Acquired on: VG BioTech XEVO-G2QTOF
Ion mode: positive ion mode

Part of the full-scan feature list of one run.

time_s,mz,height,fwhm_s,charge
809,142.961,5.5e2,3,-
809,172.977,3.1e2,1,-
809,96.961,4.0e2,3,-
809,258.887,3.1e2,3,-
809,107.951,3.5e2,1,-
811,143.958,6.1e2,4,-
812,139.964,4.4e2,3,-
812,146.936,4.6e2,0,-
812,145.930,5.2e2,3,-
813,117.933,4.9e2,1,-
813,154.987,3.3e2,1,-
813,184.982,3.3e2,2,-
813,139.963,5.5e2,3,-
813,97.971,3.2e2,2,-
814,142.962,4.8e2,2,-
814,159.969,7.5e2,2,-
814,184.985,5.5e2,9,-
815,136.952,3.7e2,2,-
816,146.936,5.3e2,1,-
816,139.961,5.9e2,2,-
816,164.947,3.2e2,1,-
817,184.987,3.2e2,1,-
817,142.960,6.2e2,2,-
817,143.958,6.6e2,6,-
818,164.949,3.2e2,1,-
818,163.939,7.1e2,2,-
818,145.927,3.5e2,1,-
819,139.962,5.5e2,3,-
820,159.968,7.6e2,6,-
820,186.958,7.7e2,1,-
820,117.937,4.5e2,1,-
820,128.949,6.2e2,1,-
820,146.937,5.1e2,1,-
821,159.972,3.8e2,1,-
821,159.963,3.9e2,1,-
821,184.986,4.3e2,3,-
821,143.958,7.3e2,2,-
821,163.939,6.7e2,3,-
821,117.934,5.1e2,3,-
821,186.960,4.2e2,1,-
822,145.953,3.2e2,1,-
822,186.950,4.0e2,2,-
822,142.958,5.8e2,1,-
823,135.940,4.7e2,1,-
823,128.946,3.7e2,1,-
824,117.935,3.4e2,1,-
824,184.986,3.4e2,2,-
824,139.962,6.0e2,6,-
825,136.952,5.1e2,5,-
825,146.935,5.4e2,3,-
825,184.984,4.8e2,3,-
825,143.960,5.6e2,1,-
825,128.950,7.4e2,1,-
825,186.957,7.1e2,1,-
826,143.959,6.3e2,2,-
826,184.987,4.2e2,1,-
826,128.948,5.3e2,1,-
827,159.967,7.9e2,4,-
828,97.970,4.8e2,1,-
828,184.989,3.2e2,1,-
828,107.951,4.0e2,1,-
828,159.973,4.4e2,1,-
829,146.940,4.2e2,1,-
829,142.960,5.3e2,3,-
829,159.969,7.2e2,2,-
829,139.966,4.8e2,3,-
829,97.968,4.6e2,3,-
829,143.959,5.8e2,2,-
830,130.963,6.8e2,1,-
831,143.956,4.5e2,1,-
831,117.936,4.3e2,3,-
832,146.940,4.7e2,2,-
832,159.967,7.9e2,2,-
832,159.971,5.0e2,1,-
832,182.985,8.1e2,2,-
832,186.955,7.0e2,5,-
833,139.966,4.1e2,1,-
833,163.943,4.0e2,1,-
833,164.949,3.3e2,1,-
833,107.953,3.2e2,1,-
833,142.962,6.5e2,3,-
833,130.969,5.9e2,1,-
834,184.983,3.8e2,1,-
834,130.964,8.3e2,1,-
834,159.963,4.4e2,1,1
836,186.953,6.6e2,1,-
836,136.950,5.9e2,2,-
836,142.959,5.2e2,5,-
836,146.936,6.1e2,3,-
837,97.968,4.5e2,4,-
837,136.954,5.4e2,2,-
837,182.987,6.3e2,2,-
837,182.984,8.3e2,7,1
838,143.959,5.5e2,15,-
838,145.929,4.0e2,4,-
838,164.947,3.5e2,3,-
838,117.931,4.9e2,1,-
839,146.937,6.4e2,7,-
840,136.950,3.8e2,1,-
840,142.960,4.6e2,8,-
